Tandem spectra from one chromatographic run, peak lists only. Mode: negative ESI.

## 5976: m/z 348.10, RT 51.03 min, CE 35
[207.01] 93 / [208.01] 5 / [278.83] 2 / [290.91] 24 / [303.98] 100 /
[305.12] 6

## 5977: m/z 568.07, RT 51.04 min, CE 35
[207.06] 18 / [218.93] 4 / [303.97] 14 / [347.79] 100 / [348.91] 6 /
[498.71] 6 / [500.97] 3 / [508.76] 7 / [520.99] 5 / [521.79] 3

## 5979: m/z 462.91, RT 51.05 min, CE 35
[218.80] 18 / [220.90] 5 / [242.14] 5 / [394.74] 6 / [402.86] 5 /
[403.76] 15 / [404.78] 100 / [405.76] 18 / [416.05] 4 / [417.11] 7

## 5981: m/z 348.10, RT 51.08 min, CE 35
[206.98] 99 / [208.03] 4 / [278.96] 3 / [290.89] 25 / [304.04] 100 /
[305.02] 5

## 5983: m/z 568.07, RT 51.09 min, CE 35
[206.99] 19 / [218.89] 4 / [304.05] 14 / [347.81] 100 / [348.77] 6 /
[484.56] 2 / [498.59] 3 / [499.74] 6 / [500.74] 4 / [508.99] 3

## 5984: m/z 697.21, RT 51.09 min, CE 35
[304.21] 48 / [347.88] 80 / [537.99] 51 / [593.07] 88 / [594.12] 36 /
[599.41] 100 / [600.53] 28 / [619.03] 59 / [640.74] 49 / [653.00] 62

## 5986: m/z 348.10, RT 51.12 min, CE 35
[207.01] 99 / [208.05] 2 / [278.89] 2 / [290.87] 24 / [303.97] 100 /
[304.97] 4

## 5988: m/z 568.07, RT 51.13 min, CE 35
[207.02] 19 / [304.00] 16 / [322.77] 4 / [347.79] 100 / [348.80] 3 /
[484.46] 4 / [498.77] 3 / [500.78] 5 / [510.98] 2 / [522.03] 5

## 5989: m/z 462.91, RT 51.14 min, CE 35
[218.88] 18 / [220.94] 5 / [242.09] 2 / [372.18] 2 / [394.79] 2 /
[404.07] 20 / [404.80] 100 / [405.80] 21 / [415.70] 2 / [417.86] 2

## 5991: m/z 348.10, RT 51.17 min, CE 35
[206.97] 96 / [208.04] 4 / [279.01] 2 / [290.87] 24 / [304.02] 100 /
[305.16] 3

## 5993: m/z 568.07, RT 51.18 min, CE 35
[206.96] 19 / [219.04] 4 / [303.98] 22 / [347.87] 100 / [348.80] 7 /
[498.82] 4 / [509.02] 2 / [521.25] 5 / [521.93] 5 / [522.83] 3

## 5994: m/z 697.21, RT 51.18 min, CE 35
[206.91] 37 / [347.92] 100 / [593.03] 85 / [593.96] 49 / [599.33] 79 /
[600.39] 47 / [619.13] 57 / [638.84] 42 / [640.81] 81 / [652.82] 69

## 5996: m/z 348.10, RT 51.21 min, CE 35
[206.98] 96 / [208.02] 3 / [278.82] 2 / [280.96] 1 / [290.90] 23 /
[303.99] 100 / [305.12] 4

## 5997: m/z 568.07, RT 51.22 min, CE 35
[207.02] 22 / [218.96] 3 / [304.08] 22 / [347.79] 100 / [348.74] 8 /
[500.16] 4 / [500.89] 6 / [509.05] 5 / [520.68] 3 / [521.74] 5

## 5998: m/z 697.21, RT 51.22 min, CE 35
[347.76] 70 / [537.87] 28 / [592.88] 73 / [599.42] 100 / [601.36] 29 /
[619.14] 61 / [620.05] 37 / [638.74] 45 / [640.76] 43 / [652.94] 47

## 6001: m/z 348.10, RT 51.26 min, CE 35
[207.03] 90 / [208.03] 4 / [278.96] 3 / [290.86] 22 / [303.97] 100 /
[305.06] 4

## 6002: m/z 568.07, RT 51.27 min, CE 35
[206.94] 15 / [303.90] 13 / [347.85] 100 / [348.93] 7 / [432.64] 4 /
[498.68] 4 / [500.70] 5 / [521.98] 7 / [522.79] 3 / [547.99] 3

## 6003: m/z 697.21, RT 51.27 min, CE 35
[347.84] 100 / [593.01] 93 / [594.06] 31 / [599.41] 57 / [600.32] 31 /
[601.33] 28 / [640.66] 38 / [650.04] 44 / [651.27] 30 / [652.81] 61

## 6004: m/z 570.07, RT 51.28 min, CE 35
[206.92] 11 / [304.10] 16 / [305.25] 9 / [347.82] 100 / [348.91] 36 /
[349.83] 8 / [500.51] 9 / [502.42] 4 / [521.92] 4 / [523.81] 11

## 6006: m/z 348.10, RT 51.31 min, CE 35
[206.98] 97 / [208.12] 3 / [278.85] 2 / [281.01] 2 / [290.92] 25 /
[304.07] 100 / [305.14] 5

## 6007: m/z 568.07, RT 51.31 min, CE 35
[206.98] 17 / [304.18] 13 / [347.84] 100 / [348.89] 5 / [416.53] 2 /
[500.54] 3 / [508.83] 3 / [510.75] 4 / [521.12] 3 / [521.91] 6

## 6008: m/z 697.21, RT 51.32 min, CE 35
[304.18] 30 / [347.92] 70 / [582.12] 34 / [592.96] 70 / [599.07] 63 /
[619.05] 37 / [640.00] 40 / [640.81] 41 / [649.84] 27 / [653.04] 100

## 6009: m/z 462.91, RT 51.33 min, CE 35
[160.95] 3 / [218.98] 5 / [220.94] 5 / [394.86] 3 / [402.83] 4 /
[403.80] 11 / [404.79] 100 / [405.80] 16 / [416.05] 3 / [417.16] 4

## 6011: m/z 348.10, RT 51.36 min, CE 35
[207.06] 93 / [208.08] 6 / [278.90] 3 / [281.01] 2 / [290.86] 22 /
[304.04] 100 / [304.91] 7

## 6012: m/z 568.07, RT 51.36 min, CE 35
[206.94] 20 / [219.05] 4 / [304.08] 15 / [347.96] 100 / [499.80] 6 /
[500.80] 4 / [506.37] 4 / [510.74] 3 / [521.06] 5 / [522.85] 3

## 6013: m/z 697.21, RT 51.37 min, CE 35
[347.90] 70 / [538.08] 33 / [592.99] 48 / [599.35] 100 / [601.56] 48 /
[618.79] 32 / [638.70] 37 / [640.82] 44 / [650.42] 39 / [653.09] 30

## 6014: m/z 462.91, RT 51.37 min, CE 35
[160.98] 4 / [162.90] 4 / [218.99] 5 / [220.92] 6 / [394.75] 4 /
[402.95] 3 / [404.06] 25 / [404.84] 100 / [405.85] 21 / [415.77] 3

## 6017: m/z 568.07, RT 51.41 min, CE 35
[207.01] 17 / [219.00] 8 / [304.06] 24 / [347.91] 100 / [348.92] 3 /
[484.91] 2 / [498.84] 3 / [508.68] 4 / [520.36] 3 / [523.02] 4

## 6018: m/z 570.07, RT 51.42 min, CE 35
[207.06] 21 / [304.18] 9 / [305.07] 6 / [347.87] 100 / [348.95] 38 /
[349.94] 9 / [500.58] 7 / [522.32] 8 / [523.53] 9 / [524.22] 6

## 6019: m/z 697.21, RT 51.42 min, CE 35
[207.01] 36 / [347.88] 100 / [593.04] 100 / [594.25] 30 / [599.27] 84 /
[600.35] 43 / [638.36] 40 / [640.90] 39 / [651.29] 31 / [653.07] 30

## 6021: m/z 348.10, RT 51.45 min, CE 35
[207.01] 96 / [208.11] 4 / [278.95] 1 / [290.89] 25 / [304.02] 100 /
[305.02] 4 / [320.87] 1

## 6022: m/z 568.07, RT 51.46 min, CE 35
[207.01] 25 / [218.88] 4 / [304.04] 14 / [347.79] 100 / [348.71] 5 /
[500.05] 4 / [500.97] 9 / [510.96] 4 / [521.55] 5 / [522.79] 7

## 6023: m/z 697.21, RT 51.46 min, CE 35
[347.91] 73 / [538.04] 38 / [592.97] 72 / [599.27] 83 / [600.21] 74 /
[619.03] 100 / [620.24] 40 / [638.76] 28 / [640.90] 34 / [648.98] 27

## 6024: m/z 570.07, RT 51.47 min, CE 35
[206.93] 22 / [304.09] 9 / [347.76] 100 / [348.83] 34 / [349.89] 7 /
[502.91] 7 / [523.37] 8 / [524.15] 10 / [524.95] 4 / [551.20] 4

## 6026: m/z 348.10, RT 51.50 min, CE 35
[206.99] 100 / [208.08] 5 / [278.97] 3 / [290.85] 25 / [304.03] 95 /
[305.07] 6

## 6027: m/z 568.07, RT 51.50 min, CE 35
[206.92] 18 / [304.01] 21 / [347.84] 100 / [348.66] 6 / [484.66] 2 /
[498.51] 3 / [500.62] 4 / [521.47] 7 / [522.76] 3 / [550.91] 3

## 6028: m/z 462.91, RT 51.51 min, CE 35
[160.98] 4 / [218.84] 6 / [220.20] 3 / [220.95] 4 / [394.67] 3 /
[403.13] 5 / [404.69] 100 / [405.73] 23 / [415.82] 6 / [417.04] 2

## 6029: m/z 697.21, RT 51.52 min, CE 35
[347.91] 100 / [537.97] 45 / [581.88] 38 / [592.99] 51 / [594.11] 59 /
[599.20] 82 / [600.39] 31 / [619.02] 43 / [650.02] 35 / [653.11] 37

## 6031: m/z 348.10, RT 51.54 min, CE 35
[207.02] 100 / [208.01] 4 / [278.99] 3 / [290.91] 25 / [304.02] 97 /
[305.10] 7

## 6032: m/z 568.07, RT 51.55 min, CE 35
[206.99] 24 / [218.84] 5 / [304.03] 13 / [347.91] 100 / [348.95] 5 /
[498.79] 5 / [500.53] 4 / [508.72] 3 / [520.93] 4 / [521.87] 6

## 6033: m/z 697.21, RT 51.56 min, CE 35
[348.13] 41 / [538.16] 28 / [593.06] 81 / [594.22] 34 / [599.44] 100 /
[600.37] 35 / [619.01] 43 / [638.77] 28 / [640.85] 36 / [652.86] 47

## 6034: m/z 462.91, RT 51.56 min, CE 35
[161.87] 2 / [218.93] 6 / [220.96] 4 / [395.05] 2 / [402.88] 5 /
[403.83] 9 / [404.80] 100 / [405.92] 12 / [415.80] 4 / [443.41] 3

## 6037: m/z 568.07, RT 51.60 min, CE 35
[207.02] 19 / [218.92] 5 / [304.08] 12 / [347.84] 100 / [348.80] 7 /
[500.71] 2 / [508.80] 2 / [520.58] 4 / [521.73] 8 / [522.39] 2

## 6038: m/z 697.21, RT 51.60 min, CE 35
[347.98] 56 / [537.94] 27 / [592.98] 66 / [594.06] 32 / [599.27] 84 /
[601.71] 23 / [619.09] 39 / [640.66] 41 / [649.70] 28 / [653.00] 100

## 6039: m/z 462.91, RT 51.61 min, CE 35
[162.87] 3 / [218.85] 9 / [220.90] 3 / [372.57] 3 / [402.73] 2 /
[404.14] 22 / [404.79] 100 / [405.90] 14 / [415.77] 6 / [416.99] 2

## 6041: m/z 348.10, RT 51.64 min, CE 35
[206.99] 95 / [208.04] 3 / [278.88] 2 / [280.87] 1 / [290.92] 24 /
[304.02] 100 / [305.06] 4

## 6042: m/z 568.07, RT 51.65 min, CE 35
[207.00] 17 / [218.92] 4 / [303.93] 19 / [347.88] 100 / [349.01] 3 /
[416.25] 3 / [498.57] 3 / [501.03] 3 / [508.96] 3 / [522.38] 10

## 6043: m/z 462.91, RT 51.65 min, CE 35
[218.94] 4 / [220.03] 3 / [220.97] 6 / [372.10] 2 / [394.94] 3 /
[402.83] 3 / [403.91] 14 / [404.83] 100 / [405.91] 9 / [415.92] 5

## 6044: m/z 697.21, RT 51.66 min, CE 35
[207.11] 28 / [347.96] 86 / [537.98] 51 / [592.99] 89 / [593.85] 34 /
[599.47] 100 / [619.16] 39 / [628.64] 28 / [638.64] 35 / [640.36] 25

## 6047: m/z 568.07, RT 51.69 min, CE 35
[207.04] 20 / [219.00] 3 / [304.00] 19 / [347.86] 100 / [487.00] 3 /
[498.75] 8 / [508.62] 3 / [510.90] 4 / [521.81] 4 / [523.00] 9

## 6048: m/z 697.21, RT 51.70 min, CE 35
[206.89] 24 / [347.88] 63 / [560.86] 25 / [592.93] 75 / [594.14] 40 /
[599.31] 100 / [600.51] 22 / [619.00] 43 / [640.81] 38 / [652.82] 50

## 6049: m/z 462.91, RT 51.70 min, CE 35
[160.87] 3 / [162.80] 4 / [218.89] 7 / [220.83] 4 / [372.05] 3 /
[394.93] 3 / [403.73] 14 / [404.78] 100 / [405.87] 13 / [415.86] 6

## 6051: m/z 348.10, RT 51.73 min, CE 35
[206.99] 90 / [208.11] 3 / [278.97] 2 / [290.84] 23 / [304.03] 100 /
[305.14] 6

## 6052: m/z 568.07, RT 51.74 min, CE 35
[207.02] 33 / [219.00] 6 / [304.09] 12 / [347.83] 100 / [484.81] 3 /
[500.67] 4 / [508.17] 2 / [521.17] 6 / [521.86] 5 / [525.13] 3

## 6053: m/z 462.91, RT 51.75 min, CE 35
[160.97] 3 / [162.86] 3 / [218.85] 4 / [220.95] 5 / [403.72] 14 /
[404.79] 100 / [405.82] 15 / [415.56] 3 / [417.03] 2 / [417.95] 2

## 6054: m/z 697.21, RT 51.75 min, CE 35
[347.88] 77 / [537.94] 38 / [593.12] 67 / [594.07] 23 / [599.29] 100 /
[600.48] 23 / [601.46] 22 / [618.94] 29 / [649.59] 24 / [652.97] 48

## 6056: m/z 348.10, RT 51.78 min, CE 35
[206.97] 100 / [208.03] 3 / [278.87] 3 / [290.86] 22 / [304.04] 100 /
[305.14] 3

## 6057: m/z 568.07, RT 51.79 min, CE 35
[207.02] 19 / [219.03] 3 / [304.03] 12 / [324.97] 2 / [347.79] 100 /
[348.90] 4 / [482.58] 2 / [500.74] 6 / [521.87] 5 / [522.68] 4

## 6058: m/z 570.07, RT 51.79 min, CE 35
[206.94] 30 / [220.98] 8 / [304.14] 20 / [347.79] 100 / [349.00] 34 /
[349.89] 12 / [502.80] 9 / [523.07] 4 / [523.89] 10 / [524.82] 8

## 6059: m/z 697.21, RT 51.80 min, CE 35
[347.79] 100 / [537.92] 43 / [593.05] 74 / [599.40] 89 / [600.49] 24 /
[619.11] 32 / [638.46] 36 / [640.81] 42 / [650.13] 34 / [653.15] 43

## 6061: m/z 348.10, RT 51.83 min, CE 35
[206.95] 96 / [208.00] 3 / [278.87] 2 / [290.92] 25 / [304.02] 100 /
[305.06] 5

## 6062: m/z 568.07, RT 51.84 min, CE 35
[206.99] 15 / [218.98] 3 / [304.08] 21 / [347.88] 100 / [348.99] 4 /
[498.81] 4 / [500.71] 4 / [506.49] 2 / [521.12] 3 / [522.00] 4

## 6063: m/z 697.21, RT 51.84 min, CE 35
[347.91] 94 / [460.17] 38 / [593.00] 100 / [594.16] 41 / [599.39] 78 /
[600.48] 39 / [601.40] 43 / [640.77] 100 / [649.01] 32 / [653.12] 34

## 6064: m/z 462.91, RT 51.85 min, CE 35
[218.86] 7 / [220.94] 8 / [394.98] 4 / [396.02] 2 / [402.90] 3 /
[404.12] 27 / [404.80] 100 / [405.91] 18 / [415.84] 6 / [417.17] 3

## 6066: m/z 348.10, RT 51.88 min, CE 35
[206.96] 94 / [208.07] 3 / [278.93] 3 / [290.91] 22 / [304.02] 100 /
[305.00] 5

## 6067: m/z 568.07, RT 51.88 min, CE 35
[207.08] 22 / [218.80] 3 / [304.15] 13 / [347.83] 100 / [348.76] 5 /
[498.67] 3 / [500.66] 3 / [508.86] 2 / [520.93] 3 / [523.46] 2

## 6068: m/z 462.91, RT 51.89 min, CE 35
[161.02] 3 / [218.90] 8 / [220.89] 4 / [402.97] 6 / [404.03] 14 /
[404.83] 100 / [405.76] 14 / [415.83] 3 / [417.14] 4 / [419.43] 2

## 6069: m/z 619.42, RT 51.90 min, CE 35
[398.60] 54 / [438.18] 24 / [455.52] 25 / [466.03] 32 / [482.72] 27 /
[484.05] 22 / [550.50] 56 / [551.84] 40 / [571.84] 54 / [574.04] 100

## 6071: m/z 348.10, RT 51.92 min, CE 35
[207.01] 94 / [207.99] 4 / [278.77] 2 / [290.87] 22 / [304.02] 100 /
[304.97] 6

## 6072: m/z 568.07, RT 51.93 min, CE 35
[206.97] 21 / [304.14] 16 / [347.84] 100 / [348.87] 4 / [498.39] 3 /
[500.70] 7 / [521.01] 2 / [521.96] 5 / [522.79] 3 / [550.21] 3

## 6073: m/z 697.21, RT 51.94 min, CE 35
[207.04] 33 / [304.05] 25 / [347.86] 90 / [538.07] 44 / [592.92] 29 /
[593.96] 26 / [599.36] 100 / [618.99] 57 / [640.79] 31 / [653.15] 26

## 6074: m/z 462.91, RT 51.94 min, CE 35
[162.90] 3 / [218.96] 7 / [221.11] 3 / [372.03] 3 / [394.69] 3 /
[402.93] 4 / [403.91] 15 / [404.77] 100 / [405.86] 15 / [415.85] 5

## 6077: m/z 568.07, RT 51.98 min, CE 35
[207.06] 11 / [219.00] 3 / [304.02] 14 / [347.80] 100 / [432.93] 3 /
[483.41] 2 / [484.61] 3 / [500.80] 5 / [507.92] 3 / [520.69] 4

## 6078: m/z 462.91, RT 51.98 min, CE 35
[160.88] 2 / [218.94] 4 / [220.79] 5 / [394.95] 4 / [402.87] 3 /
[404.10] 20 / [404.84] 100 / [405.93] 12 / [416.91] 3 / [417.84] 4

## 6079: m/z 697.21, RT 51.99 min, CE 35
[304.05] 33 / [347.94] 65 / [538.04] 50 / [592.99] 62 / [599.40] 100 /
[600.29] 34 / [619.01] 33 / [638.79] 36 / [640.65] 43 / [653.13] 46

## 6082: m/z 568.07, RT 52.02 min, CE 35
[207.01] 25 / [219.00] 3 / [304.12] 14 / [347.87] 100 / [348.88] 7 /
[364.72] 2 / [484.22] 3 / [500.76] 5 / [521.89] 9 / [525.47] 3

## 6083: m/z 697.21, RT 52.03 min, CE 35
[207.05] 16 / [347.90] 100 / [537.63] 25 / [593.08] 33 / [599.40] 62 /
[619.03] 16 / [640.87] 25 / [652.08] 22 / [652.96] 18 / [653.91] 17

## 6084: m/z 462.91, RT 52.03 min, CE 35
[160.80] 3 / [162.32] 2 / [218.94] 6 / [220.96] 4 / [349.94] 1 /
[394.81] 1 / [402.92] 3 / [403.78] 9 / [404.81] 100 / [405.81] 12

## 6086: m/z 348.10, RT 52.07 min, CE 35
[207.02] 88 / [208.11] 5 / [278.95] 3 / [280.94] 1 / [290.95] 24 /
[304.05] 100 / [305.17] 7

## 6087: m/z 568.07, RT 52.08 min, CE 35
[206.97] 24 / [218.94] 4 / [304.12] 9 / [347.85] 100 / [498.59] 4 /
[520.59] 4 / [521.57] 4 / [522.55] 3 / [525.18] 3 / [536.12] 3

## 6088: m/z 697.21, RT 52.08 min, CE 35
[304.08] 32 / [347.90] 100 / [494.03] 27 / [538.03] 42 / [592.97] 65 /
[599.48] 80 / [600.40] 24 / [601.40] 30 / [618.87] 56 / [640.79] 43

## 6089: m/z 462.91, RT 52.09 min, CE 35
[160.97] 3 / [218.91] 9 / [221.02] 6 / [395.04] 4 / [403.89] 23 /
[404.78] 100 / [405.76] 21 / [415.75] 4 / [417.41] 5 / [418.14] 3

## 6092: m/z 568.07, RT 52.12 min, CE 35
[207.00] 19 / [218.98] 5 / [304.05] 17 / [347.86] 100 / [499.30] 3 /
[500.78] 4 / [506.57] 2 / [520.65] 3 / [521.91] 7 / [525.20] 2

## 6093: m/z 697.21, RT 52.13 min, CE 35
[347.78] 100 / [537.79] 42 / [582.09] 24 / [592.93] 48 / [599.38] 58 /
[600.50] 34 / [618.91] 63 / [638.55] 30 / [640.80] 49 / [653.06] 40

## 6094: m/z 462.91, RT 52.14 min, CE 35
[162.85] 3 / [219.02] 6 / [220.85] 3 / [372.09] 3 / [394.89] 2 /
[403.81] 10 / [404.87] 100 / [405.86] 16 / [415.93] 3 / [417.02] 3

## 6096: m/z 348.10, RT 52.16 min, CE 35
[207.00] 100 / [208.08] 3 / [278.93] 2 / [280.95] 1 / [290.89] 25 /
[304.04] 97 / [305.12] 4 / [320.90] 2

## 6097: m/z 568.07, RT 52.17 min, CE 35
[207.08] 21 / [219.01] 5 / [292.25] 3 / [304.11] 14 / [347.79] 100 /
[349.05] 6 / [508.28] 3 / [521.44] 6 / [522.18] 4 / [522.95] 3

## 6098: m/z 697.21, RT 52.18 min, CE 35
[347.76] 100 / [538.01] 36 / [582.07] 47 / [593.14] 98 / [599.20] 81 /
[600.39] 35 / [601.45] 30 / [619.12] 34 / [640.66] 28 / [653.03] 46

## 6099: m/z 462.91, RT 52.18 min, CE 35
[218.88] 6 / [220.80] 3 / [395.06] 2 / [402.82] 5 / [404.07] 19 /
[404.82] 100 / [405.95] 17 / [415.70] 2 / [417.09] 2 / [461.20] 2

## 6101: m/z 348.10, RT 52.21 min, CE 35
[207.00] 100 / [208.10] 3 / [278.99] 2 / [290.92] 26 / [304.01] 96 /
[305.08] 7

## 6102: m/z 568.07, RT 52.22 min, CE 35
[207.08] 14 / [219.02] 3 / [304.08] 14 / [347.78] 100 / [348.75] 4 /
[499.04] 2 / [500.74] 4 / [506.25] 3 / [508.60] 4 / [521.75] 4

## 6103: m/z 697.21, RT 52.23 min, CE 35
[347.81] 69 / [538.09] 33 / [593.00] 46 / [599.33] 100 / [600.50] 18 /
[619.06] 53 / [628.62] 22 / [640.64] 35 / [652.71] 25 / [653.65] 26

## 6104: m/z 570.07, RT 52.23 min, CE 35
[207.06] 21 / [208.05] 5 / [304.03] 12 / [347.84] 100 / [348.86] 38 /
[349.90] 10 / [500.68] 13 / [513.04] 6 / [522.53] 11 / [523.92] 7

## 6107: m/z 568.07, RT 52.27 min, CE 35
[207.04] 12 / [218.93] 5 / [304.10] 17 / [347.92] 100 / [349.00] 5 /
[499.95] 3 / [500.80] 3 / [506.39] 3 / [508.96] 4 / [521.80] 4

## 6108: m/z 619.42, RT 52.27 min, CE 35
[226.06] 16 / [464.94] 20 / [483.51] 25 / [550.62] 39 / [551.69] 100 /
[560.69] 19 / [572.79] 65 / [573.70] 100 / [585.19] 17 / [617.63] 35

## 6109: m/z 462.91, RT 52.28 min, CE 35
[162.93] 2 / [218.85] 6 / [220.88] 4 / [394.81] 4 / [402.81] 5 /
[403.86] 14 / [404.81] 100 / [405.87] 14 / [415.95] 4 / [417.08] 2

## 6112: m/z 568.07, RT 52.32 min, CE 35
[206.97] 18 / [218.88] 4 / [303.94] 17 / [347.82] 100 / [432.31] 3 /
[500.45] 4 / [508.48] 4 / [521.13] 5 / [521.81] 6 / [523.05] 3

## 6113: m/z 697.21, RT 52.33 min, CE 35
[304.02] 23 / [347.83] 100 / [537.98] 55 / [592.93] 75 / [594.05] 35 /
[599.47] 78 / [600.41] 30 / [619.06] 43 / [638.69] 55 / [653.09] 30

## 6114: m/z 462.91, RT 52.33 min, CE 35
[160.90] 3 / [162.91] 3 / [218.93] 6 / [220.87] 4 / [395.06] 3 /
[403.81] 11 / [404.76] 100 / [405.83] 16 / [415.95] 5 / [417.95] 3

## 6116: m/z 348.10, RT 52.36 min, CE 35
[206.97] 98 / [208.09] 4 / [278.89] 2 / [290.92] 26 / [303.99] 100 /
[305.09] 7

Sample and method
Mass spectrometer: Thermo Scientific LTQ FT
Accession: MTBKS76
